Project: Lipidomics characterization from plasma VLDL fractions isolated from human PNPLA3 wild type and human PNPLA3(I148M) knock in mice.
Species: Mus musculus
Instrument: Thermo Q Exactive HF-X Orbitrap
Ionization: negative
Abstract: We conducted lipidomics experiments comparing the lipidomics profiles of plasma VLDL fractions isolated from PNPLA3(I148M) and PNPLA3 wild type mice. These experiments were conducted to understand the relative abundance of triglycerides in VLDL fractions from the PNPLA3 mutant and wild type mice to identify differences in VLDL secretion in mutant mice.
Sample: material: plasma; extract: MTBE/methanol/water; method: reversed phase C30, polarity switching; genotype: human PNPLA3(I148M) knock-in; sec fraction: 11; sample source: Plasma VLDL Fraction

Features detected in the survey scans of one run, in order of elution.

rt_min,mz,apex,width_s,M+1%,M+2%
7.01,668.842,1.1e5,59,-,-
7.01,598.922,8.5e4,32,-,-
7.01,250.980,7.7e4,20,-,-
7.01,267.068,5.8e4,7,-,-
7.02,642.808,1.3e5,101,-,-
7.02,249.963,1.1e5,16,-,-
7.02,299.098,7.1e4,10,-,-
7.02,575.889,5.8e4,22,-,-
7.04,536.864,1.5e5,44,-,-
7.04,371.876,6.8e4,6,-,-
7.05,586.838,1.0e5,62,-,-
7.05,249.214,7.6e4,7,-,-
7.05,376.068,6.7e4,28,-,-
7.05,219.098,5.7e4,7,-,-
7.05,530.934,5.0e4,14,-,-
7.07,638.813,1.2e5,41,-,-
7.07,556.871,1.0e5,25,-,-
7.07,490.859,9.3e4,5,-,-
7.07,844.949,8.1e4,21,-,-
7.07,347.876,7.4e4,8,-,-
7.07,585.910,6.5e4,10,-,-
7.07,686.789,5.8e4,8,-,-
7.07,544.849,4.9e4,10,-,-
7.08,472.936,1.2e5,13,-,-
7.08,587.907,8.6e4,29,-,-
7.08,244.114,7.0e4,7,-,-
7.08,247.795,7.0e4,5,-,-
7.10,540.858,1.5e5,59,-,-
7.10,552.943,1.3e5,70,-,-
7.10,616.870,1.2e5,53,-,-
7.10,471.944,5.3e4,6,-,-
7.10,532.932,4.8e4,11,-,-
7.11,576.883,1.1e5,99,-,-
7.11,794.633,7.3e4,6,-,-
7.13,506.897,2.0e5,78,-,-
7.13,249.118,8.9e4,32,-,-
7.14,735.583,1.6e5,33,68,-
7.14,248.829,9.7e4,52,-,-
7.14,666.845,9.4e4,12,-,-
7.14,245.989,8.0e4,45,-,-
7.14,715.614,5.4e4,14,-,-
7.14,357.905,4.7e4,10,-,-
7.16,201.099,6.0e4,14,-,-
7.17,224.998,1.4e5,19,-,-
7.17,727.650,1.1e5,5,-,-
7.17,506.872,1.0e5,95,-,-
7.17,548.883,8.0e4,25,-,-
7.18,465.305,9.4e4,5,-,-
7.18,285.909,6.3e4,6,-,-
7.18,235.919,5.6e4,9,-,-
7.20,248.731,1.4e5,17,-,-
7.20,743.596,1.2e5,33,-,-
7.20,554.939,1.1e5,35,-,-
7.20,472.912,7.6e4,35,-,-
7.21,247.105,1.6e5,17,-,-
7.21,514.922,1.1e5,39,-,-
7.21,574.819,7.4e4,10,-,-
7.21,660.818,7.4e4,13,-,-
7.23,468.942,2.0e5,94,-,-
7.23,652.829,1.9e5,82,-,-
7.23,793.630,1.6e5,19,-,-
7.23,634.881,1.3e5,67,-,-
7.23,600.920,1.0e5,33,-,-
7.23,548.948,9.7e4,37,-,-
7.23,470.913,9.1e4,15,-,-
7.23,248.826,7.4e4,7,-,-
7.23,566.893,7.3e4,20,-,-
7.23,590.832,7.0e4,13,-,-
7.23,384.949,6.4e4,21,-,-
7.23,225.908,5.2e4,12,-,-
7.23,236.106,5.0e4,11,-,-
7.24,522.910,8.0e4,53,-,-
7.24,367.135,6.5e4,9,-,-
7.24,838.949,6.2e4,11,-,-
7.24,623.866,5.9e4,23,-,-
7.26,484.955,1.5e5,60,-,-
7.26,582.909,1.5e5,81,-,-
7.26,644.805,9.2e4,38,-,-
7.26,636.878,8.7e4,96,-,-
7.26,534.867,6.8e4,19,-,-
7.27,538.927,1.7e5,71,-,-
7.27,500.907,1.4e5,56,-,-
7.27,632.884,9.9e4,50,-,-
7.27,494.853,8.0e4,37,-,-
7.27,247.795,7.9e4,12,-,-
7.27,490.859,7.0e4,12,-,-
7.27,508.870,5.8e4,9,-,-
7.29,626.856,6.5e4,12,-,-
7.30,353.955,7.5e4,12,-,-
7.30,737.582,6.7e4,19,-,-
7.32,690.784,8.4e4,88,-,-
7.32,572.822,7.1e4,5,-,-
7.32,504.877,6.5e4,63,-,-
7.33,762.603,1.2e5,43,-,-
7.33,460.892,1.0e5,38,-,-
7.33,727.650,8.2e4,19,-,-
7.33,343.124,6.4e4,21,-,-
7.35,666.845,7.5e4,18,-,-
7.35,505.905,5.6e4,6,-,-
7.35,519.919,5.3e4,5,-,-
7.36,590.898,1.5e5,22,-,-
7.36,466.945,1.1e5,60,-,-
7.36,588.836,1.0e5,37,-,-
7.38,236.930,1.5e5,21,-,-
7.38,250.980,9.7e4,10,-,-
7.38,480.961,8.3e4,26,-,-
7.38,239.903,6.4e4,6,-,-
7.39,602.854,1.3e5,79,-,-
7.39,657.828,5.4e4,9,-,-
7.39,347.876,5.4e4,8,-,-
7.41,249.120,7.1e4,12,-,-
7.41,237.076,6.2e4,8,-,-
7.42,225.000,1.4e5,13,-,-
7.42,372.127,6.2e4,16,-,-
7.45,640.810,1.6e5,87,-,-
7.45,743.596,9.7e4,61,-,-
7.48,571.894,6.7e4,9,-,-
7.48,346.860,5.9e4,10,-,-
7.50,658.820,1.4e5,51,-,-
7.50,587.907,7.3e4,44,-,-
7.50,503.908,5.5e4,6,-,-
7.50,349.874,5.1e4,8,-,-
7.51,550.946,1.5e5,81,-,-
7.51,212.911,1.1e5,12,-,-
7.51,598.923,1.0e5,8,-,-
7.51,249.963,9.1e4,10,-,-
7.51,369.103,6.6e4,12,-,-
7.51,384.949,5.5e4,6,-,-
7.51,378.933,5.2e4,7,-,-
7.53,670.839,9.3e4,36,-,-
7.53,470.913,6.6e4,14,-,-
7.53,287.070,5.3e4,8,-,-
7.56,212.965,7.4e4,45,-,-
7.56,299.098,6.0e4,12,-,-
7.56,530.934,4.7e4,15,-,-
7.57,248.933,8.3e4,4,-,-
7.57,262.990,7.8e4,45,-,-
7.57,692.782,7.2e4,56,-,-
7.57,744.600,6.7e4,8,-,-
7.59,793.631,1.1e5,27,-,-
7.59,585.911,6.2e4,8,-,-
7.59,650.831,6.0e4,5,-,-
7.59,212.988,4.8e4,10,-,-
7.60,548.883,6.2e4,22,-,-
7.60,301.526,6.0e4,12,-,-
7.60,367.135,5.8e4,9,-,-
7.60,737.582,5.3e4,8,-,-
7.60,392.820,5.3e4,5,-,-
7.62,460.892,5.8e4,5,-,-
7.62,715.613,5.5e4,11,-,-
7.62,686.790,5.3e4,8,-,-
7.62,239.903,4.9e4,9,-,-
7.63,359.108,8.4e4,123,-,-
7.65,376.068,8.7e4,33,-,-
7.65,294.954,7.8e4,25,-,-
7.65,253.145,5.3e4,26,-,-
7.65,540.834,4.9e4,8,-,-
7.66,396.892,7.4e4,37,-,-
7.66,247.794,7.3e4,26,-,-
7.66,378.932,6.0e4,20,-,-
7.67,249.118,8.7e4,31,-,-
7.67,280.090,6.5e4,9,-,-
7.67,304.914,5.7e4,10,-,-
7.69,339.905,1.8e5,18,-,-
7.69,248.937,1.3e5,10,-,-
7.69,372.114,7.1e4,19,-,-
7.69,660.818,6.0e4,12,-,-
7.69,582.883,6.0e4,21,-,-
7.69,299.098,5.7e4,4,-,-
7.70,248.895,2.0e5,4,-,-
7.70,736.586,8.0e4,65,-,-
7.70,372.127,6.0e4,7,-,-
7.72,325.185,8.2e4,26,-,-
7.72,486.953,5.7e4,23,-,-
7.73,666.845,8.4e4,14,-,-
7.73,346.998,7.5e4,36,-,-
7.73,343.124,6.5e4,17,-,-
7.79,201.099,6.9e4,31,-,-
7.79,510.884,5.0e4,7,-,-
7.81,623.866,5.4e4,4,-,-
7.82,600.919,5.7e4,9,-,-
7.82,384.948,5.2e4,12,-,-
7.84,540.924,7.1e4,29,-,-
7.85,249.010,1.3e5,6,-,-
7.88,353.955,8.2e4,57,-,-
7.88,231.048,5.1e4,17,-,-
7.90,249.023,1.8e5,16,-,-
7.90,250.981,1.6e5,7,-,-
7.90,346.885,4.8e4,10,-,-
7.91,548.948,5.1e4,19,-,-
7.91,357.064,4.8e4,6,-,-
7.93,249.964,9.3e4,17,-,-
7.93,508.894,8.4e4,12,-,-
7.94,256.956,8.4e4,22,-,-
7.98,249.117,8.5e4,8,-,-
7.98,838.949,8.3e4,33,-,-
8.00,253.145,4.7e4,8,-,-
8.01,284.943,4.8e4,12,-,-
8.03,301.526,6.0e4,24,-,-
8.03,362.876,5.7e4,10,-,-
